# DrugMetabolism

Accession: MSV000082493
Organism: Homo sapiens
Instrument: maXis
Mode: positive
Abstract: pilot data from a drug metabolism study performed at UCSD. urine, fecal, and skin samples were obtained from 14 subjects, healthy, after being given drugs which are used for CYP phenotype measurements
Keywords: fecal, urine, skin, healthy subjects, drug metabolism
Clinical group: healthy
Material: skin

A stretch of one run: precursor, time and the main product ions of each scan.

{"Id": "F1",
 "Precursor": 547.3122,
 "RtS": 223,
 "mzs": [337.107, 387.204, 545.343, 511.296, 227.127, 529.309, 355.211, 359.207, 341.200, 245.136, 261.109, 545.312, 530.301, 171.099, 387.240, 233.078, 401.214, 435.225, 545.267, 415.234, 373.229, 369.225, 125.094, 335.182, 374.226, 388.202, 153.089, 189.100, 199.095, 337.071, 313.170, 165.088, 410.215, 213.110, 217.144, 392.184],
 "intensities": [100, 65, 52, 51, 45, 43, 40, 39, 36, 34, 33, 33, 31, 29, 28, 25, 24, 23, 22, 21, 21, 20, 18, 18, 17, 17, 17, 16, 16, 16, 15, 14, 14, 14, 13, 12]}

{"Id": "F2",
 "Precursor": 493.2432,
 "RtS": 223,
 "mzs": [493.241, 491.298, 491.261, 490.292, 490.248, 490.342, 475.281, 167.102, 305.132, 478.288, 125.090, 227.168, 277.129, 139.040, 205.126, 349.173, 407.073, 166.093, 193.089, 231.175, 238.125, 345.106, 351.161, 223.129, 395.093, 441.218, 223.093, 281.149, 341.141, 374.681, 87.076, 167.070, 217.122, 245.058, 286.059, 394.248],
 "intensities": [100, 13, 10, 4, 3, 3, 2, 2, 2, 2, 2, 2, 2, 2, 2, 2, 2, 2, 2, 1, 1, 1, 1, 1, 1, 1, 1, 1, 1, 1, 1, 1, 1, 1, 1, 1]}

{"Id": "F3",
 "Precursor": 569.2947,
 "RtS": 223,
 "mzs": [569.294, 566.377, 567.278, 567.312, 567.364, 251.125, 353.093, 335.185, 143.099, 415.226, 311.227, 437.223, 535.335, 566.292, 346.210, 351.178, 127.109, 454.229, 296.155, 319.222, 486.258, 566.257, 227.175, 554.347, 365.186, 225.120, 309.176, 336.129, 381.197, 519.335, 279.159, 280.071, 324.117, 386.303, 407.174, 207.116],
 "intensities": [100, 31, 15, 11, 7, 7, 5, 5, 4, 4, 4, 4, 4, 4, 4, 4, 4, 4, 3, 3, 3, 3, 3, 3, 3, 3, 3, 3, 3, 3, 3, 3, 3, 3, 3, 3]}

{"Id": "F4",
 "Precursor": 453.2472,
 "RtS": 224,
 "mzs": [453.246, 451.266, 309.126, 115.072, 135.075, 161.097, 437.309, 278.128, 201.130, 185.091, 450.278, 434.262, 180.136, 191.105, 255.119, 243.171, 283.053, 335.176, 181.128, 265.137, 227.126, 282.101, 425.195, 125.098, 190.085, 246.138, 377.244, 128.949, 149.068, 195.096, 239.126, 244.176, 249.112, 153.088, 249.188, 267.102],
 "intensities": [100, 26, 5, 3, 3, 3, 3, 3, 3, 3, 3, 2, 2, 2, 2, 2, 2, 2, 2, 2, 2, 2, 2, 2, 2, 2, 2, 2, 2, 2, 2, 2, 2, 2, 2, 2]}

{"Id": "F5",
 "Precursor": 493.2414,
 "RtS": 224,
 "mzs": [493.241, 491.292, 491.234, 490.255, 249.149, 490.342, 125.090, 163.083, 477.341, 455.310, 149.101, 474.250, 383.271, 221.112, 413.248, 334.098, 270.136, 283.101, 221.190, 233.200, 320.118, 323.133, 378.155, 436.334, 177.095, 219.178, 258.156, 277.121, 293.118, 355.164, 437.265, 450.744, 475.311, 256.135, 262.112, 279.127],
 "intensities": [100, 16, 12, 6, 5, 5, 4, 4, 4, 4, 4, 4, 4, 3, 3, 3, 3, 3, 3, 3, 3, 3, 3, 3, 3, 3, 3, 3, 3, 3, 3, 3, 3, 3, 3, 3]}

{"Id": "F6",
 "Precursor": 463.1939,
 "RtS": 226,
 "mzs": [463.195, 461.257, 443.270, 461.188, 193.123, 347.110, 429.287, 171.100, 261.111, 273.088, 273.164, 197.120, 181.120, 249.149, 177.096, 227.135, 445.271, 460.235, 127.107, 195.096, 345.169, 171.070, 295.978, 372.106, 109.098, 176.111, 187.069, 282.153, 107.084, 259.169, 365.239, 99.038, 150.099, 267.115, 323.216, 450.154],
 "intensities": [100, 12, 4, 3, 2, 2, 2, 2, 2, 2, 2, 2, 2, 2, 2, 2, 2, 2, 2, 2, 2, 2, 2, 2, 2, 2, 2, 2, 2, 2, 2, 1, 1, 1, 1, 1]}

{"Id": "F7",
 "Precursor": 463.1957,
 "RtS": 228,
 "mzs": [463.193, 347.109, 243.083, 280.262, 460.330, 461.259, 461.300, 445.258, 163.073, 149.058, 101.055, 427.271, 280.221, 442.308, 213.020, 303.121, 358.655, 397.203, 209.071, 223.094, 259.099, 429.260, 447.305, 205.042, 460.209, 426.257, 127.111, 151.144, 422.136, 114.084, 198.972, 293.196, 360.094, 429.203, 123.076, 308.931],
 "intensities": [100, 8, 6, 4, 3, 3, 2, 2, 1, 1, 1, 1, 1, 1, 1, 1, 1, 1, 1, 1, 1, 1, 1, 1, 1, 1, 1, 1, 1, 1, 1, 1, 1, 1, 1, 1]}

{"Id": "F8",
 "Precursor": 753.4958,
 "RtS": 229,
 "mzs": [753.497, 695.286, 635.272, 696.296, 751.430, 313.173, 515.226, 751.370, 750.449, 365.133, 575.241, 750.390, 217.141, 437.250, 636.270, 750.332, 139.083, 411.218, 674.288, 344.036, 143.078, 253.170, 310.212, 456.197, 637.417, 289.137, 363.222, 181.099, 527.242, 697.289, 733.523, 595.357, 271.134, 350.036, 526.887, 697.485],
 "intensities": [100, 5, 3, 3, 2, 2, 1, 1, 1, 1, 1, 1, 1, 1, 1, 1, 1, 1, 1, 1, 1, 1, 1, 1, 1, 1, 1, 1, 1, 1, 1, 1, 1, 1, 1, 1]}

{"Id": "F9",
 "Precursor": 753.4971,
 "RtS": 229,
 "mzs": [753.498, 695.288, 635.264, 253.159, 696.292, 575.244, 313.178, 636.269, 751.385, 433.218, 373.208, 199.110, 254.161, 750.364, 181.120, 696.347, 750.417, 751.483, 195.118, 697.297, 311.162, 466.177, 240.167, 437.247],
 "intensities": [100, 8, 5, 2, 2, 2, 2, 1, 1, 1, 1, 1, 1, 1, 1, 1, 1, 1, 1, 1, 1, 1, 1, 1]}

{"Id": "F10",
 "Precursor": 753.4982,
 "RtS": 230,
 "mzs": [753.496, 695.288, 635.271, 696.285, 253.161, 575.241, 751.494, 195.118, 313.184, 751.412, 636.263, 373.203, 455.201, 751.368, 314.180, 576.242],
 "intensities": [100, 6, 2, 2, 2, 1, 1, 1, 1, 1, 1, 1, 1, 1, 1, 1]}

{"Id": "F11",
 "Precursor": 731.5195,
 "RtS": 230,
 "mzs": [191.127, 173.115, 731.509, 307.214, 133.083, 253.159, 313.178, 249.171, 117.087, 365.250, 175.128, 347.237, 250.178, 192.130, 113.057, 433.226, 729.383, 423.291, 373.193, 233.174, 115.073, 481.339, 181.095, 176.137, 189.113, 597.422, 711.403, 314.182, 308.130, 349.239, 553.267, 255.140, 374.208, 231.165, 331.193, 728.292],
 "intensities": [100, 91, 80, 59, 59, 50, 50, 48, 45, 31, 29, 24, 24, 23, 23, 22, 22, 22, 20, 17, 15, 15, 13, 13, 13, 13, 12, 12, 11, 11, 11, 11, 10, 10, 10, 10]}

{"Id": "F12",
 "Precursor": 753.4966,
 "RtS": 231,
 "mzs": [753.496, 695.288, 635.266, 696.291, 253.157, 575.247, 751.404, 313.183, 613.282, 455.200, 636.262, 750.361, 751.470, 373.202, 750.412, 515.222, 395.181],
 "intensities": [100, 7, 4, 2, 2, 1, 1, 1, 1, 1, 1, 1, 1, 1, 1, 1, 1]}

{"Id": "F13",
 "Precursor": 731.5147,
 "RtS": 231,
 "mzs": [731.517, 133.084, 249.171, 191.126, 173.115, 253.161, 117.088, 423.293, 313.180, 115.075, 307.214, 373.195, 231.165, 365.257, 271.170, 613.283, 175.127, 539.374, 729.393, 314.182, 195.116, 272.178, 540.393, 192.130, 99.075, 289.195, 391.205, 374.202, 481.340, 433.222, 614.282, 424.700, 493.228, 247.157, 333.200, 251.189],
 "intensities": [100, 88, 85, 83, 54, 50, 50, 43, 43, 41, 38, 28, 23, 22, 20, 17, 17, 16, 16, 15, 15, 15, 14, 14, 14, 14, 13, 13, 12, 12, 12, 11, 11, 11, 11, 11]}

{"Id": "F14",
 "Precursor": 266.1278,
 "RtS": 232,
 "mzs": [182.033, 191.038, 163.003, 210.065, 154.002, 219.063, 139.999, 238.092, 126.016, 247.163, 229.035, 220.057, 237.063, 163.113, 86.988, 163.997, 179.111, 155.007, 107.993, 140.154, 83.081, 149.010, 154.075, 184.054, 124.115, 155.101, 163.073, 133.093, 145.086, 127.012, 247.107, 171.117, 184.025, 249.145, 89.020, 234.126],
 "intensities": [100, 65, 48, 47, 23, 22, 19, 16, 11, 11, 11, 10, 10, 10, 10, 9, 9, 9, 8, 8, 8, 8, 7, 7, 7, 7, 7, 7, 7, 7, 7, 6, 6, 6, 6, 6]}

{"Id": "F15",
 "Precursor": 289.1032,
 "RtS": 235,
 "mzs": [289.106, 251.202, 245.129, 129.034, 159.025, 244.144, 75.038, 165.132, 287.181, 279.344, 283.135, 113.093, 179.066, 190.993, 203.067, 111.038, 174.066, 187.110, 273.132, 125.131, 225.110, 280.152, 133.097, 164.074, 179.144, 238.140, 260.245, 280.121, 283.028, 173.089, 227.091, 177.118, 237.064, 261.148, 143.084, 274.139],
 "intensities": [100, 13, 12, 11, 11, 9, 9, 9, 9, 8, 8, 8, 8, 8, 8, 7, 7, 7, 7, 6, 6, 6, 6, 6, 6, 6, 6, 6, 6, 6, 6, 6, 6, 6, 5, 5]}

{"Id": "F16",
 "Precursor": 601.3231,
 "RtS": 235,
 "mzs": [598.326, 599.331, 583.309, 227.126, 365.134, 413.217, 175.132, 117.088, 584.314, 415.235, 397.225, 597.329, 565.299, 410.221, 414.217, 598.394, 291.218, 189.111, 261.111, 233.172, 438.218, 123.077, 599.267, 439.221, 279.157, 125.092, 564.357],
 "intensities": [100, 28, 18, 16, 11, 10, 7, 6, 6, 6, 5, 4, 4, 4, 4, 4, 4, 3, 3, 2, 2, 2, 2, 2, 2, 2, 2]}

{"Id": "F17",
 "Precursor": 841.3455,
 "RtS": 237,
 "mzs": [841.346, 781.324, 721.303, 782.329, 279.174, 783.333, 722.305, 221.131, 601.259, 661.295, 541.246, 839.516, 339.196, 481.210, 839.380, 662.295, 839.477, 421.202, 340.207, 280.178, 195.123, 838.437, 399.217, 194.107, 700.328, 838.485, 613.296],
 "intensities": [100, 13, 5, 5, 2, 2, 2, 1, 1, 1, 1, 1, 1, 1, 1, 1, 1, 1, 1, 1, 1, 1, 1, 1, 1, 1, 1]}

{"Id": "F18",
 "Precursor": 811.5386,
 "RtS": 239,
 "mzs": [811.539, 809.439, 809.522, 475.217, 807.417, 808.456, 807.579, 169.121, 790.587],
 "intensities": [100, 1, 1, 1, 1, 1, 1, 1, 1]}

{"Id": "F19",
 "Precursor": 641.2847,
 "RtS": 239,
 "mzs": [641.285, 639.342, 453.179, 227.126, 638.397, 454.185, 401.212, 189.112, 365.130, 453.237, 183.107, 227.051, 263.080, 588.376, 607.378, 127.111, 471.189, 332.124, 405.313, 225.107, 301.098, 426.245, 621.355, 638.326, 623.310, 287.120, 639.410, 245.070, 353.194, 263.102, 443.251, 566.317, 595.362, 605.343, 218.109, 233.151],
 "intensities": [100, 23, 15, 13, 7, 6, 4, 4, 4, 4, 4, 4, 3, 3, 3, 3, 3, 3, 3, 3, 3, 3, 3, 3, 3, 3, 3, 3, 3, 2, 2, 2, 2, 2, 2, 2]}

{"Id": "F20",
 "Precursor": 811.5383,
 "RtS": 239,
 "mzs": [811.538, 809.455, 807.588, 809.404],
 "intensities": [100, 1, 1, 1]}

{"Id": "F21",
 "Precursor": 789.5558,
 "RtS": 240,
 "mzs": [173.115, 191.126, 133.082, 789.559, 115.072, 249.170, 117.089, 365.248, 475.204, 175.130, 307.212, 113.056, 539.379, 231.157, 481.356, 423.294, 787.408, 308.215, 307.239, 379.202, 787.471, 605.293, 441.242, 99.076, 655.460, 289.198, 271.194, 366.246, 131.068, 405.279, 329.159, 134.086, 317.325, 234.181, 305.207, 491.727],
 "intensities": [100, 77, 72, 61, 60, 60, 57, 45, 41, 35, 35, 31, 28, 27, 25, 24, 23, 21, 19, 17, 16, 16, 15, 14, 14, 13, 12, 12, 12, 12, 12, 11, 11, 11, 11, 11]}

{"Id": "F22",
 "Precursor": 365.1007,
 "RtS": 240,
 "mzs": [365.100, 180.987, 363.209, 211.092, 237.051, 162.977, 241.143, 153.099, 198.999, 165.108, 347.257, 133.097, 263.081, 225.126, 359.205, 275.118, 187.115, 277.158, 334.199, 349.226, 155.102, 255.062, 349.274, 190.085, 239.065, 195.033, 199.074, 293.119, 164.154, 204.005, 293.212, 322.274, 259.163, 273.185, 137.097, 311.121],
 "intensities": [100, 12, 10, 7, 6, 4, 4, 4, 4, 4, 4, 3, 3, 3, 3, 2, 2, 2, 2, 2, 2, 2, 2, 2, 2, 2, 2, 2, 2, 2, 2, 2, 2, 2, 2, 2]}

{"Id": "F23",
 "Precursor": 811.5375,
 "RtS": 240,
 "mzs": [811.538, 809.434, 809.493, 807.578, 807.466, 808.431, 437.199],
 "intensities": [100, 1, 1, 1, 1, 1, 1]}

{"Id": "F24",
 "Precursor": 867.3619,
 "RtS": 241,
 "mzs": [867.360, 807.339, 808.353, 747.318, 567.265, 371.322, 419.205, 449.254, 507.227, 865.416, 864.463, 217.118, 809.343, 812.539, 865.488, 692.858, 849.480, 217.142, 438.194, 733.700, 786.355, 397.232, 523.257, 197.149, 579.368, 177.051, 178.055, 864.512, 569.278, 251.205, 365.196, 414.263, 425.300, 508.296, 627.269, 185.065],
 "intensities": [100, 11, 8, 6, 4, 3, 3, 3, 3, 3, 3, 3, 3, 3, 3, 3, 3, 3, 3, 3, 3, 3, 2, 2, 2, 2, 2, 2, 2, 2, 2, 2, 2, 2, 2, 2]}

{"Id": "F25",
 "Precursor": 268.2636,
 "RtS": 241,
 "mzs": [268.264, 251.162, 137.082, 193.154, 177.077, 248.111, 211.208, 212.210, 85.095, 95.044, 245.151, 250.150, 231.158, 145.014, 193.112, 97.063, 185.010, 191.101, 203.031, 249.182, 250.182, 157.121, 193.202, 259.121, 171.102, 209.156, 153.105, 97.096, 189.160, 244.108, 246.969, 199.051, 223.202, 263.115, 141.087, 224.138],
 "intensities": [100, 3, 3, 2, 2, 2, 2, 2, 2, 2, 2, 2, 2, 1, 1, 1, 1, 1, 1, 1, 1, 1, 1, 1, 1, 1, 1, 1, 1, 1, 1, 1, 1, 1, 1, 1]}

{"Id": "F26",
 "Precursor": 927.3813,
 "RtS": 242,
 "mzs": [927.381, 867.362, 807.341, 868.368, 869.358, 305.189, 747.328, 808.347, 425.233, 687.298, 316.289, 809.333, 426.234, 169.106, 613.297, 923.455, 247.148, 369.234, 447.215, 769.252, 372.334, 507.231, 365.208, 366.218, 748.310, 870.369, 925.394, 371.326, 773.304, 508.113, 268.264, 925.474],
 "intensities": [100, 14, 5, 4, 3, 3, 2, 2, 1, 1, 1, 1, 1, 1, 1, 1, 1, 1, 1, 1, 1, 1, 1, 1, 1, 1, 1, 1, 1, 1, 1, 1]}

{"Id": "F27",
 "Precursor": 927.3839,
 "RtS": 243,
 "mzs": [927.381, 867.365, 807.339, 868.372, 747.326, 808.336, 925.463, 869.364, 365.209, 687.290, 688.302, 923.483, 627.297, 748.315, 425.223, 207.104, 925.333, 316.282, 379.209, 184.079, 869.740, 267.158, 569.242, 521.271, 628.301, 247.149, 579.249, 311.187, 115.073, 599.235, 613.332, 285.177, 426.229, 621.295, 809.351, 925.528],
 "intensities": [100, 10, 7, 5, 2, 2, 2, 1, 1, 1, 1, 1, 1, 1, 1, 1, 1, 1, 1, 1, 1, 1, 1, 1, 1, 1, 1, 1, 1, 1, 1, 1, 1, 1, 1, 1]}

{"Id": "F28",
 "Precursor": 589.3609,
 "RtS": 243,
 "mzs": [227.126, 571.351, 241.144, 587.375, 381.131, 429.251, 387.235, 587.332, 430.254, 401.256, 553.339, 337.106, 587.286, 382.133, 189.109, 402.267, 411.241, 335.220, 351.222, 400.248, 415.234, 558.012, 143.104, 572.349, 211.137, 234.078, 586.046, 338.109, 586.481, 401.228, 109.097, 119.086, 336.222, 371.226, 471.949, 551.333],
 "intensities": [100, 89, 88, 85, 79, 79, 77, 66, 60, 54, 54, 50, 48, 47, 45, 45, 44, 43, 43, 43, 41, 41, 40, 39, 36, 36, 36, 35, 34, 34, 31, 31, 29, 29, 29, 27]}

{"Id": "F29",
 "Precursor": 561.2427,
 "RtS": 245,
 "mzs": [561.247, 559.330, 501.220, 559.374, 321.200, 447.278, 227.129, 373.218, 477.271, 441.192, 259.168, 558.314, 465.290, 403.258, 505.343, 261.066, 317.174, 505.302, 261.108, 335.223, 387.222, 511.340, 365.240, 501.305, 421.255, 270.131, 503.310, 125.095, 502.248, 149.051, 271.103, 249.106, 261.147, 291.196, 369.226, 379.195],
 "intensities": [100, 31, 27, 17, 14, 10, 10, 9, 8, 8, 7, 7, 7, 6, 6, 6, 5, 5, 5, 5, 5, 5, 5, 5, 5, 4, 4, 4, 4, 4, 4, 4, 4, 4, 4, 4]}

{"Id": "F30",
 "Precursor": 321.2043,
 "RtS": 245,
 "mzs": [321.204, 319.195, 221.137, 302.233, 180.105, 241.993, 89.053, 175.110, 97.096, 135.077, 303.162, 93.065, 127.074, 201.092, 295.238, 89.019, 217.073, 276.154, 277.137, 153.050, 161.127, 279.102, 317.157, 157.099, 176.082, 247.145, 287.203, 271.090, 305.145, 197.053, 260.172, 267.106, 278.176, 301.226, 305.114, 319.323],
 "intensities": [100, 11, 11, 11, 11, 10, 9, 8, 8, 8, 8, 7, 7, 7, 7, 6, 6, 6, 6, 6, 6, 6, 6, 6, 6, 6, 6, 5, 5, 5, 5, 5, 5, 5, 5, 5]}

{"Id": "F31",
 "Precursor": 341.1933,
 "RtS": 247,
 "mzs": [341.194, 339.249, 163.071, 155.102, 221.152, 295.198, 155.074, 325.205, 170.126, 269.144, 215.134, 314.211, 164.079, 207.134, 119.083, 285.127, 325.237, 124.114, 141.090, 97.057, 123.046, 181.084, 275.160, 331.143, 151.153, 339.156, 185.108, 109.096, 167.071, 233.109, 295.116, 129.093, 159.061, 187.109, 189.110, 283.075],
 "intensities": [100, 37, 26, 10, 7, 7, 7, 7, 7, 7, 6, 6, 5, 5, 5, 5, 5, 5, 5, 5, 5, 5, 5, 5, 4, 4, 4, 4, 4, 4, 4, 4, 4, 4, 4, 4]}

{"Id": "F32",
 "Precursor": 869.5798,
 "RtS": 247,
 "mzs": [869.580, 867.352, 311.129, 866.504, 867.505, 599.273, 865.489, 807.339, 409.259, 551.240, 581.333, 792.177, 865.623, 733.819, 850.571, 865.554, 866.453, 81.032, 347.230, 837.002, 271.166, 487.193, 655.468, 509.666, 513.287, 270.198, 477.431, 586.856, 331.265, 383.732, 579.333, 866.314, 831.470, 229.120, 829.494, 497.345],
 "intensities": [100, 6, 3, 2, 2, 2, 2, 2, 2, 2, 1, 1, 1, 1, 1, 1, 1, 1, 1, 1, 1, 1, 1, 1, 1, 1, 1, 1, 1, 1, 1, 1, 1, 1, 1, 1]}

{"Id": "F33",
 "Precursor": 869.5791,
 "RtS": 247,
 "mzs": [869.580, 867.361, 600.281, 311.126, 865.504, 599.363, 867.511, 602.285, 391.231, 581.328, 599.324, 409.225, 867.473, 601.265, 634.341, 331.205, 600.224, 599.237, 599.265, 866.919, 511.295, 772.138, 239.124, 866.580, 371.184, 360.355, 459.276, 586.252, 425.176, 490.030, 850.447, 866.427, 117.087, 123.113, 139.077, 421.254],
 "intensities": [100, 4, 2, 2, 1, 1, 1, 1, 1, 1, 1, 1, 1, 1, 1, 1, 1, 1, 1, 1, 1, 1, 1, 1, 1, 1, 1, 1, 1, 1, 1, 1, 1, 1, 1, 1]}

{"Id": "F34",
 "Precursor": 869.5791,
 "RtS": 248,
 "mzs": [869.579, 599.266, 867.523, 511.263, 865.624, 866.623, 867.479, 453.195, 817.459, 867.361, 121.108, 866.440, 451.248, 828.844, 411.174, 469.266, 643.227, 807.335, 563.389, 184.072, 411.250, 463.229, 155.073, 229.117, 343.240, 475.235, 516.309, 523.312],
 "intensities": [100, 2, 1, 1, 1, 1, 1, 1, 1, 1, 1, 1, 1, 1, 1, 1, 1, 1, 1, 1, 1, 1, 1, 1, 1, 1, 1, 1]}

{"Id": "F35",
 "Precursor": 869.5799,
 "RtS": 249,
 "mzs": [869.578, 867.378, 865.470, 866.618, 850.646, 581.328, 865.779, 577.323, 245.145, 435.237, 376.310, 313.124, 507.278, 530.603, 141.083, 303.168, 561.313],
 "intensities": [100, 1, 1, 1, 1, 1, 1, 1, 1, 1, 1, 1, 1, 1, 1, 1, 1]}

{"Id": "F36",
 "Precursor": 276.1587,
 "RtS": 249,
 "mzs": [105.029, 149.057, 154.122, 274.269, 155.124, 249.211, 120.038, 112.070, 199.094, 189.144, 181.119, 105.063, 179.104, 77.032, 193.087, 177.092, 232.167, 256.268],
 "intensities": [100, 15, 14, 11, 9, 9, 8, 7, 7, 7, 7, 6, 6, 6, 6, 5, 5, 4]}

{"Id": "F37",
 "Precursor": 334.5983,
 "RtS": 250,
 "mzs": [149.058, 150.060, 105.030, 197.010, 285.065, 215.022, 273.075, 267.052, 151.063, 178.998, 160.988],
 "intensities": [100, 41, 22, 8, 7, 7, 5, 5, 5, 5, 3]}

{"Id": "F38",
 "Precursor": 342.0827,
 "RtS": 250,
 "mzs": [149.057, 105.029, 283.026, 267.015, 163.074, 285.030, 342.081, 265.012, 150.060, 239.000, 284.028, 212.981, 106.032, 281.030, 340.110, 182.972, 230.992, 287.031, 286.030, 220.984, 149.085, 257.019, 194.972, 213.986],
 "intensities": [100, 94, 79, 15, 15, 14, 14, 13, 13, 12, 11, 8, 7, 6, 5, 4, 4, 3, 3, 3, 3, 2, 2, 2]}

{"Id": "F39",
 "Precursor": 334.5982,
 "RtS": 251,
 "mzs": [149.057, 105.030, 150.061, 285.065, 267.055, 179.001, 197.010, 215.020, 273.074, 151.064, 160.988, 106.034, 326.159],
 "intensities": [100, 36, 29, 8, 8, 8, 7, 7, 3, 3, 3, 2, 2]}

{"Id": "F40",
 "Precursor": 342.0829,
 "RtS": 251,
 "mzs": [149.058, 105.030, 283.026, 285.025, 342.082, 238.998, 150.059, 265.012, 284.028, 340.114, 106.033, 163.071, 267.016, 220.988, 281.029, 182.971, 286.027, 266.011, 257.007, 240.003, 237.007, 282.032],
 "intensities": [100, 74, 65, 20, 14, 14, 10, 9, 9, 7, 6, 6, 5, 4, 3, 3, 3, 3, 3, 2, 2, 2]}
